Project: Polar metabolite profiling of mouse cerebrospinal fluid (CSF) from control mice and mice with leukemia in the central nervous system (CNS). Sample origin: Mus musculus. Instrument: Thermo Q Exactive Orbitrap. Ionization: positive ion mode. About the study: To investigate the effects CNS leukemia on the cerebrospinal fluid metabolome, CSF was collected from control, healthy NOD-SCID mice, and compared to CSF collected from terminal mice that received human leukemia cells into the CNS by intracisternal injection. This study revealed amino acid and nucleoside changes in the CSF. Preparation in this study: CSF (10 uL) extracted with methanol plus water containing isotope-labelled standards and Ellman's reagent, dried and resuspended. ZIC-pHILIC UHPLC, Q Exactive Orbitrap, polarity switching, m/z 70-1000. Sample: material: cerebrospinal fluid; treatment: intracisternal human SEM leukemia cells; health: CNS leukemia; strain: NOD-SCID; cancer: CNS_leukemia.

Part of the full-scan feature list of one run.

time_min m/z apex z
1.83 446.992 1.4e7 1
1.83 474.008 1.1e7 1
1.83 870.994 4.3e6 1
1.85 415.210 3.8e7 1
1.85 432.237 3.0e7 1
1.85 119.085 3.1e6 -
1.88 149.060 6.8e7 1
1.88 360.180 3.9e7 1
1.88 315.122 2.7e7 1
1.88 332.148 2.1e7 1
1.88 243.182 2.0e7 2
1.88 311.184 6.4e6 1
1.88 485.357 5.5e6 1
1.88 118.065 4.5e6 -
1.88 345.274 4.5e6 1
1.88 586.378 4.4e6 1
1.88 498.326 4.0e6 1
1.88 416.227 3.7e6 1
1.88 728.441 3.1e6 -
1.91 163.075 1.4e7 1
1.91 602.373 6.8e6 1
1.91 288.252 5.7e6 1
1.91 316.211 5.2e6 -
1.91 646.399 5.0e6 1
1.91 239.127 4.3e6 -
1.91 356.242 3.8e6 1
1.91 542.353 3.6e6 -
1.93 228.195 4.3e6 1
1.96 514.321 9.9e6 1
1.96 558.347 9.5e6 1
1.99 613.350 4.4e7 1
1.99 652.302 1.9e7 1
1.99 470.295 8.5e6 1
1.99 217.106 5.7e6 -
1.99 558.267 3.3e6 -
1.99 454.300 3.1e6 -
2.01 125.015 6.8e7 -
2.01 520.332 1.8e7 1
2.01 238.109 1.3e7 1
2.01 564.358 9.9e6 1
2.01 608.384 6.5e6 1
2.01 426.268 5.9e6 1
2.01 251.185 5.8e6 -
2.01 240.083 5.6e6 -
2.01 238.198 5.4e6 -
2.01 241.093 3.9e6 -
2.01 238.079 3.7e6 -
2.01 296.104 3.6e6 -
2.01 652.410 3.2e6 -
2.01 544.332 3.0e6 -
2.04 476.305 2.9e7 1
2.04 238.086 1.9e7 -
2.04 235.090 1.0e7 -
2.04 238.082 9.0e6 -
2.04 238.001 6.3e6 -
2.04 222.086 5.2e6 -
2.06 238.099 3.2e9 1
2.06 432.279 3.5e7 1
2.06 220.088 1.8e7 -
2.06 240.085 7.6e6 -
2.06 630.300 4.6e6 -
2.06 274.200 3.5e6 -
2.06 152.026 3.2e6 -
2.12 388.253 4.5e7 1
2.12 343.294 1.2e7 1
2.12 165.010 4.4e6 -
2.12 226.179 3.7e6 -
2.12 115.054 3.3e6 -
2.14 228.159 7.7e7 1
2.14 344.227 5.9e7 1
2.14 179.062 5.5e7 1
2.14 166.041 2.0e7 1
2.14 327.200 9.3e6 -
2.14 224.094 5.4e6 -
2.14 249.115 5.1e6 -
2.14 238.119 4.7e6 -
2.14 500.226 4.6e6 -
2.14 502.241 4.3e6 -
2.14 348.064 4.1e6 -
2.14 372.258 3.9e6 -
2.14 193.143 3.1e6 -
2.17 125.015 1.0e8 1
2.17 300.201 3.6e7 1
2.17 350.116 3.3e7 1
2.17 283.174 1.8e7 1
2.17 315.263 6.6e6 -
2.17 163.031 6.4e6 -
2.17 224.074 4.9e6 -
2.20 239.148 1.8e7 -
2.20 287.232 1.0e7 1
2.20 256.175 6.3e6 -
2.20 189.046 5.0e6 1
2.20 396.131 4.5e6 1
2.20 284.206 3.4e6 -
2.22 224.083 1.0e9 1
2.22 207.057 1.9e8 1
2.25 254.093 2.0e8 1
2.25 251.084 8.9e6 -
2.25 206.073 8.7e6 1
2.25 224.072 7.0e6 -
2.25 83.060 5.2e6 -
2.25 224.065 4.2e6 -
2.25 225.081 3.6e6 -
2.30 235.099 2.6e7 1
2.33 240.069 4.9e6 -
2.36 265.109 2.9e7 1
2.38 221.110 6.0e8 1
2.38 295.120 5.8e7 1
2.38 195.122 3.3e7 1
2.38 237.105 2.8e7 -
2.38 137.071 2.3e7 1
2.38 222.067 9.6e6 1
2.38 223.052 8.9e6 1
2.38 209.072 6.4e6 -
2.38 222.109 4.1e6 -
2.38 240.065 4.1e6 -
2.38 226.098 3.6e6 -
2.38 240.180 3.6e6 -
2.41 240.078 6.6e8 1
2.44 177.046 1.2e7 1
2.46 195.057 3.9e7 1
2.46 205.041 1.1e7 1
2.46 151.031 7.3e6 1
2.46 114.091 5.2e6 1
2.49 121.076 3.6e7 1
2.49 190.097 1.1e7 1
2.52 167.081 3.8e8 1
2.52 239.066 7.4e7 -
2.52 149.071 4.1e7 1
2.52 212.095 8.1e6 -
2.52 325.130 7.3e6 -
2.52 341.140 6.7e6 1
2.52 221.092 5.6e6 -
2.52 195.076 4.6e6 1
2.52 136.063 3.2e6 -
2.52 168.078 3.0e6 -
2.60 251.094 1.2e7 1
2.62 125.071 9.8e6 -
2.62 188.091 5.7e6 -
2.68 116.016 5.5e6 1
2.70 151.096 2.6e7 1
2.70 281.104 1.3e7 1
2.70 168.123 6.0e6 1
2.73 95.060 6.9e6 -
2.78 311.115 2.1e7 1
2.78 251.102 1.4e7 1
2.81 197.092 1.2e7 1
2.81 187.060 4.1e6 -
2.84 169.097 6.5e6 1
2.86 202.180 2.5e7 1
2.86 111.055 4.9e6 -
2.86 158.117 4.1e6 1
2.97 74.096 2.1e7 -
2.97 102.055 2.1e7 1
2.97 137.071 1.2e7 1
2.97 366.074 5.0e6 -
2.97 118.086 4.2e6 -
3.00 83.060 1.9e7 1
3.00 156.065 1.7e7 1
3.00 148.097 4.0e6 -
3.00 323.086 3.7e6 1
3.02 155.081 1.4e8 1
3.02 166.097 2.7e7 1
3.02 176.091 6.6e6 1
3.05 123.055 1.6e8 1
3.05 212.055 1.1e7 1
3.05 227.066 3.4e6 1
3.08 171.112 3.5e6 1
3.10 288.191 1.7e7 1
3.10 153.066 1.4e7 1
3.10 168.065 7.3e6 1
3.10 97.076 3.7e6 -
3.18 141.066 6.1e6 1
3.21 417.020 2.0e7 1
3.21 232.081 6.8e6 1
3.21 144.982 6.5e6 1
3.21 128.070 4.7e6 1
3.21 200.055 3.4e6 1
3.23 313.102 1.4e7 1
3.31 113.071 1.6e7 -
3.31 199.107 3.0e6 1
3.34 126.055 3.8e6 -
3.39 216.134 7.0e6 -
3.45 113.071 2.5e7 -
3.45 354.155 5.1e6 1
3.45 121.076 3.2e6 -
3.47 343.130 2.8e7 1
3.47 142.050 7.3e6 1
3.47 342.133 7.0e6 -
3.47 170.081 3.2e6 1
3.47 326.124 3.1e6 1
3.50 127.086 8.7e7 1
3.50 134.081 3.5e6 1
3.53 206.102 6.4e7 1
3.53 188.091 3.9e7 1
3.53 158.081 3.6e6 1
3.55 185.092 3.0e8 1
3.58 114.074 2.0e7 -
3.58 221.092 3.1e6 -
3.63 198.076 5.5e6 1
3.63 128.070 4.5e6 -
3.63 145.097 3.4e6 -
3.63 114.068 3.0e6 -
3.66 113.071 4.0e8 1
3.66 176.091 6.3e6 -
3.68 269.112 3.4e6 -
3.71 95.060 1.3e7 1
3.71 118.122 1.0e7 1
3.71 450.932 7.7e6 1
3.71 477.949 5.3e6 1
3.71 113.067 3.0e6 -
3.79 269.046 3.3e6 1
3.82 131.034 4.9e6 1
3.84 168.065 6.7e6 1
3.87 171.076 6.5e6 1
3.95 150.076 4.9e6 1
3.95 134.081 3.1e6 -
3.98 150.112 4.1e6 -
4.00 343.113 1.8e7 1
4.00 157.097 8.5e6 1
4.05 257.076 1.3e8 1
4.05 172.060 1.3e8 1
4.05 445.977 8.5e7 1
4.05 213.087 6.7e6 1
4.05 474.008 3.5e6 -
4.08 192.086 7.9e6 1
4.11 154.050 5.6e6 -
4.13 180.086 1.5e7 1
4.13 200.091 3.3e6 -
4.27 215.102 1.4e7 1
4.27 174.076 1.3e7 1
4.27 125.071 1.2e7 -
4.29 139.050 6.4e6 1
4.32 130.050 1.9e7 1
4.34 220.117 4.4e6 -
4.37 162.076 1.3e7 1
4.40 120.065 7.5e6 1
4.40 127.039 3.6e6 -
4.45 143.081 1.6e8 1
4.48 202.071 4.4e6 1
4.53 287.123 3.4e6 -
4.56 186.076 8.5e6 1
4.58 269.112 4.6e6 -
4.58 251.102 3.5e6 -
4.61 114.066 5.5e7 1
4.63 125.071 1.9e7 1
4.63 117.085 1.5e7 1
4.63 129.066 3.5e6 1
4.66 245.112 3.3e6 1
4.69 83.060 4.6e6 -
4.69 129.104 3.7e6 -
4.71 130.159 2.7e7 1
4.77 222.097 1.7e7 1
4.79 158.117 1.3e7 1
4.79 201.087 1.3e7 1
4.82 289.055 3.3e6 1
4.87 120.066 6.2e6 -
4.87 187.107 3.3e6 1
4.93 120.065 7.2e6 -
4.98 166.086 2.2e7 1
4.98 120.081 1.4e7 1
5.00 176.113 5.4e7 -
5.00 129.104 2.8e7 -
5.00 175.110 4.3e6 -
5.08 148.060 1.3e7 1
5.08 195.076 4.1e6 1
5.24 202.071 7.6e6 1
5.24 205.118 3.0e6 -
5.27 83.060 3.9e6 -
5.32 252.107 1.3e7 1
5.35 173.092 9.5e7 1
5.35 144.102 6.8e6 -
5.43 111.055 7.4e6 1
5.43 129.066 4.0e6 -
5.51 132.102 9.9e6 1
5.59 414.005 1.0e8 1
5.59 809.976 2.0e7 1
5.72 215.066 1.2e7 1
5.72 276.071 3.4e6 1
5.74 192.086 8.2e7 1
5.74 146.081 1.6e7 1
5.74 278.086 9.8e6 1
5.74 287.087 3.5e6 1
5.74 141.066 3.2e6 1
5.77 164.092 2.4e7 1
5.77 144.982 5.6e6 1
5.77 201.087 5.3e6 1
5.77 217.118 3.4e6 1
5.80 118.086 5.7e7 -
5.80 204.123 5.0e7 1
5.80 250.092 1.2e7 1
5.80 232.081 6.1e6 1
5.80 248.076 3.8e6 1
5.82 158.045 3.1e6 -
5.85 120.065 1.2e7 -
5.88 119.089 6.6e6 -
5.93 301.048 4.6e6 -
5.96 118.086 1.6e8 -
5.96 139.119 4.7e7 -
5.96 231.097 1.1e7 1
5.96 92.110 9.1e6 -
5.96 217.081 5.5e6 -
5.98 102.055 1.6e7 -
6.06 204.086 1.5e7 1
6.06 238.099 9.7e6 -
6.06 263.075 3.8e6 1
6.06 240.096 3.1e6 -
6.09 225.087 5.8e6 1
6.09 282.119 5.4e6 1
6.22 120.065 8.1e7 -
6.22 238.099 2.5e7 1
6.22 150.058 1.3e7 1
6.22 224.083 6.4e6 -
6.25 275.123 5.8e6 -
6.27 102.055 9.5e7 -
6.27 143.081 1.1e7 -
6.27 138.048 7.4e6 -
6.27 262.175 6.9e6 1
6.27 205.097 4.6e6 -
6.27 188.070 4.5e6 1
6.27 166.107 3.3e6 -
6.30 90.055 1.4e7 -
6.30 223.128 5.0e6 1
6.33 156.072 2.7e7 -
6.35 203.102 9.0e7 1
6.35 158.154 3.4e6 1
6.43 102.055 1.2e8 1
6.43 120.065 1.1e8 1
6.43 90.055 1.6e7 1
6.43 138.055 7.9e6 1
6.43 125.071 5.3e6 1
6.43 122.081 5.3e6 -
6.43 138.076 4.8e6 1
6.46 222.097 2.8e7 1
6.46 143.081 1.4e7 1
6.46 119.081 7.8e6 -
6.46 83.060 6.2e6 -
6.46 245.160 4.8e6 -
6.48 84.044 3.4e6 -
6.54 74.096 2.2e7 -
6.59 194.102 2.1e8 1
6.59 176.091 7.3e7 1
6.59 159.076 3.1e7 1
6.59 141.066 2.4e7 1
6.59 158.081 1.2e7 1
6.59 146.081 5.3e6 1
6.62 193.118 5.1e6 -
6.64 161.092 4.2e6 -
6.72 88.076 4.2e6 -
6.72 148.097 3.1e6 1
6.75 185.092 4.9e7 1
6.75 74.096 2.1e7 -
6.75 238.099 2.1e7 1
6.75 155.081 1.2e7 -
6.75 122.081 6.5e6 -
6.75 224.083 5.6e6 -
6.75 240.078 3.8e6 -
6.83 178.127 4.2e6 -
6.83 178.125 3.1e6 -
6.88 171.076 1.3e7 -
6.88 179.131 7.7e6 1
6.88 172.060 7.1e6 -
6.88 142.050 3.5e6 -
6.88 178.140 3.4e6 1
6.88 179.081 3.1e6 1
6.91 178.134 6.5e8 1
6.91 203.139 8.2e6 1
6.91 130.086 3.2e6 -
7.04 191.102 1.1e7 1
7.04 202.118 6.0e6 -
7.04 171.113 3.9e6 -
7.04 150.076 3.1e6 -
7.07 221.113 7.0e6 1
7.07 170.128 6.0e6 1
7.07 111.092 3.1e6 -
7.09 432.031 1.5e7 1
7.12 124.100 7.6e6 -
7.12 83.060 5.1e6 -
7.12 359.228 3.7e6 1
7.15 118.086 1.1e7 -
7.15 267.133 3.1e6 1
7.17 122.081 5.1e8 -
7.17 74.096 2.8e7 -
7.17 180.113 3.6e6 1
7.20 116.070 2.1e7 -
7.20 170.092 1.9e7 1
7.20 245.076 5.3e6 1
7.20 291.154 5.1e6 -
7.22 189.087 1.2e7 1
7.22 130.050 6.5e6 -
7.22 362.228 3.7e6 -
7.25 104.070 9.7e7 -
7.25 157.061 3.1e7 1
7.25 139.050 2.9e7 1
7.25 257.076 7.8e6 1
7.25 154.050 3.4e6 -
7.28 120.065 5.5e7 1
7.28 275.087 9.9e6 1
7.28 616.224 4.4e6 -
7.30 224.112 4.8e7 1
